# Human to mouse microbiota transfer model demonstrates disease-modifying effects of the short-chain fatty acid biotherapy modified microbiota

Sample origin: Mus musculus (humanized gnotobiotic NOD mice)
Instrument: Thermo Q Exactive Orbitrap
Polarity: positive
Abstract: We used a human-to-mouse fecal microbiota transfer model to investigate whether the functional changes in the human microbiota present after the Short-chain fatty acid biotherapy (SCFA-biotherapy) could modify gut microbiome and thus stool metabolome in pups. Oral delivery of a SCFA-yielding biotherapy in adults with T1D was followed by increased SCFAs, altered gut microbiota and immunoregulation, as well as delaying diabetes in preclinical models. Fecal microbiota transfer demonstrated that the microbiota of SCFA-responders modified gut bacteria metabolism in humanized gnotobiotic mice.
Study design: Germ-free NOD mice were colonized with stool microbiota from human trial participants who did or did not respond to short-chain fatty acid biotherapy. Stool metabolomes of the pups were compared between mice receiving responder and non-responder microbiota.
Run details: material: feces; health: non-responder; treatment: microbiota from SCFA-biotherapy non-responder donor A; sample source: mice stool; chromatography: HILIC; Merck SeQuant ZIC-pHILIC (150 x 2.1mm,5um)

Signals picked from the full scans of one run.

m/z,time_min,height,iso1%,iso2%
295.1420,10.93,6.9e6,-,-
302.1545,10.93,6.2e6,-,-
217.1186,10.93,5.5e6,-,-
307.1406,10.95,3.5e7,17,-
301.0898,10.95,5.3e6,-,-
301.1514,10.98,3.9e7,-,-
258.1090,10.98,6.4e6,13,-
278.1250,10.98,5.0e6,-,-
288.1080,10.99,1.2e7,-,-
132.1022,11.04,3.9e7,7,-
139.1194,11.04,1.4e7,-,-
174.1242,11.04,6.9e6,-,-
375.1920,11.04,5.1e6,-,-
232.1185,11.05,6.1e6,-,-
278.0890,11.08,4.6e6,-,-
303.1552,11.10,2.4e7,14,-
161.0925,11.10,1.6e7,8,-
211.1061,11.10,4.7e6,-,-
173.0926,11.13,7.1e6,8,-
139.0505,11.14,2.5e7,9,-
118.0865,11.19,2.2e8,6,-
128.0709,11.20,1.0e7,-,-
224.0784,11.22,5.3e7,7,-
204.0331,11.22,8.6e6,-,-
246.0602,11.22,7.1e6,12,-
219.1344,11.25,7.7e6,-,-
374.1567,11.25,5.5e6,21,-
184.0644,11.27,1.2e8,5,5
154.0502,11.27,2.3e7,8,-
160.0609,11.27,1.0e7,8,-
289.1397,11.30,1.5e7,15,-
206.0463,11.30,1.1e7,-,-
302.1356,11.30,9.6e6,17,-
260.1130,11.30,6.5e6,-,-
133.0320,11.33,9.3e6,-,-
311.1219,11.33,8.0e6,18,-
229.1188,11.36,5.4e6,-,-
150.0587,11.37,5.2e7,6,-
156.0725,11.37,7.2e6,-,-
357.1650,11.37,6.9e6,-,-
170.0816,11.39,2.7e7,9,-
157.0612,11.43,7.4e7,6,-
294.1196,11.45,5.1e6,-,-
236.1498,11.46,1.9e7,11,-
327.1673,11.46,1.5e7,15,7
283.1290,11.49,8.0e6,-,-
174.0767,11.52,6.6e6,-,-
188.0923,11.54,2.3e7,11,-
186.1131,11.56,8.1e6,9,15
187.1084,11.59,1.2e7,10,-
345.1774,11.60,4.4e7,15,3
258.1817,11.60,2.6e7,12,-
205.0980,11.60,1.2e7,-,-
204.1349,11.60,7.1e6,9,-
217.0689,11.60,5.6e6,-,-
188.0712,11.60,5.3e6,-,-
218.1288,11.62,9.2e6,-,-
130.0501,11.65,9.4e6,6,-
148.0972,11.65,6.5e6,-,-
189.1239,11.66,1.4e8,9,1
198.0767,11.66,2.3e7,10,-
244.0797,11.66,1.3e7,-,-
222.0978,11.66,9.2e6,8,-
204.0873,11.68,1.8e7,7,-
162.1129,11.68,1.5e7,8,-
261.1449,11.68,6.2e6,-,-
186.0767,11.68,4.7e6,-,-
268.1046,11.69,1.1e7,-,-
206.1027,11.69,6.7e6,11,-
246.0960,11.71,8.2e6,12,-
229.0689,11.71,6.6e6,10,-
185.0644,11.71,5.2e6,-,-
224.1134,11.72,1.5e7,8,6
260.1248,11.74,7.9e6,-,-
184.0610,11.77,5.6e7,-,-
132.1134,11.78,4.4e7,-,-
276.1560,11.78,2.7e7,15,2
200.1038,11.78,1.6e7,-,-
341.2073,11.80,6.7e6,20,-
331.1621,11.86,1.4e7,-,-
112.0507,11.86,8.6e6,-,-
266.0755,11.86,6.2e6,-,-
184.0720,11.87,5.8e6,-,-
160.0973,11.89,3.3e7,7,-
244.0932,11.89,1.7e7,11,-
274.0926,11.95,4.0e7,12,2
216.0874,11.95,2.1e7,-,-
314.0852,11.98,2.0e7,13,-
198.0880,11.98,6.2e6,-,-
277.0900,12.01,8.4e6,12,-
254.0888,12.01,5.9e6,-,-
230.1029,12.03,7.4e6,11,-
234.0777,12.03,4.9e6,-,-
211.0719,12.04,5.3e6,-,-
289.1759,12.06,6.5e6,-,-
164.0923,12.06,6.1e6,9,-
175.1083,12.07,7.7e6,9,-
242.1029,12.09,1.5e7,-,-
290.1234,12.09,4.8e6,-,-
318.1303,12.12,1.3e7,-,-
239.1396,12.12,9.0e6,-,-
363.1414,12.12,5.3e6,-,-
303.1192,12.15,1.9e7,12,-
172.1086,12.15,8.0e6,-,-
159.0769,12.19,8.4e6,8,-
130.0866,12.21,3.4e7,7,-
246.1089,12.22,6.8e6,13,-
289.1518,12.25,1.4e7,-,-
335.1607,12.25,8.8e6,-,-
296.0994,12.27,1.2e7,16,-
200.0924,12.27,7.4e6,9,-
371.1937,12.30,7.0e6,21,-
339.1545,12.35,6.0e6,30,-
241.1299,12.35,5.0e6,-,-
118.0865,12.36,4.2e7,6,-
124.1003,12.38,1.1e7,-,-
189.1239,12.44,2.2e7,10,-
425.2402,12.44,5.3e6,-,-
232.1295,12.45,2.1e7,10,7
218.1140,12.45,1.5e7,9,-
347.0954,12.47,7.9e6,-,-
258.0974,12.47,4.7e6,-,-
190.1080,12.48,3.7e7,9,1
202.0828,12.50,1.1e7,9,-
182.0929,12.51,1.7e7,10,-
156.0659,12.51,6.0e6,10,-
230.1139,12.53,8.7e7,10,-
146.1178,12.53,2.0e7,8,-
170.0928,12.60,6.5e6,-,-
116.0707,12.63,1.4e9,6,-
117.0682,12.63,5.3e6,-,-
122.0846,12.65,3.0e7,-,-
116.0621,12.66,1.3e7,-,-
116.0775,12.66,1.1e7,-,-
231.1343,12.68,1.4e7,-,-
332.0758,12.68,7.6e6,12,-
138.0527,12.68,6.7e6,-,-
361.1721,12.69,7.4e7,15,-
116.0626,12.69,8.9e6,-,-
178.1078,12.69,7.4e6,-,-
383.1546,12.69,7.1e6,-,-
254.1027,12.71,1.3e7,-,-
116.0848,12.72,9.4e6,-,-
116.0639,12.72,8.7e6,-,-
286.1279,12.72,6.3e6,-,-
190.1443,12.77,4.6e7,10,-
340.1871,12.77,7.8e6,-,-
288.2035,12.78,5.1e6,18,-
215.1031,12.80,9.4e6,-,-
205.0824,12.80,7.7e6,-,-
220.1184,12.80,6.3e6,11,-
256.0819,12.81,1.2e8,12,2
124.0395,12.81,2.5e7,8,-
158.0928,12.81,1.5e7,6,-
160.0974,12.81,1.0e7,-,-
327.1164,12.81,5.2e6,-,-
198.0878,12.81,5.0e6,-,-
174.0765,12.83,1.9e7,-,-
272.1129,12.83,1.0e7,9,-
164.0922,12.89,2.9e7,8,-
199.0832,12.89,1.1e7,-,-
233.1136,12.89,6.7e6,-,-
160.1121,12.92,7.8e6,-,-
286.0904,12.92,7.0e6,-,-
160.1514,12.92,5.4e6,-,-
264.1083,12.94,9.6e6,12,-
270.0974,12.94,9.6e6,13,-
160.1335,12.95,1.2e9,9,-
328.1150,12.95,5.6e6,19,-
161.1309,12.95,5.1e6,-,-
128.9537,12.97,2.1e7,-,-
160.1153,12.98,6.2e6,-,-
234.0777,12.98,5.9e6,17,-
290.1360,13.00,8.1e6,-,-
160.1571,13.00,6.7e6,-,-
160.1447,13.00,5.6e6,-,-
146.1178,13.01,4.1e8,8,-
162.1128,13.01,4.0e7,-,-
134.0814,13.01,1.3e7,5,32
160.1198,13.01,6.3e6,-,-
182.0817,13.03,3.9e7,10,-
364.1990,13.06,5.4e6,21,-
216.0874,13.07,6.3e6,13,-
165.0550,13.07,4.8e6,-,-
146.0816,13.10,7.0e6,-,-
319.1004,13.10,4.9e6,-,-
276.1196,13.12,2.5e7,-,-
259.1292,13.16,9.5e6,-,-
166.0537,13.18,8.1e6,6,6
357.1785,13.24,6.3e6,-,-
320.1457,13.25,1.3e7,-,-
176.0923,13.32,5.4e7,8,1
175.1083,13.32,6.5e6,-,-
337.1375,13.33,6.4e6,19,-
315.1552,13.33,5.2e6,-,-
246.1090,13.36,5.6e6,9,-
262.1404,13.38,1.5e7,10,-
192.1237,13.42,5.4e6,-,-
277.1398,13.42,5.3e6,-,-
162.0766,13.42,4.6e6,-,-
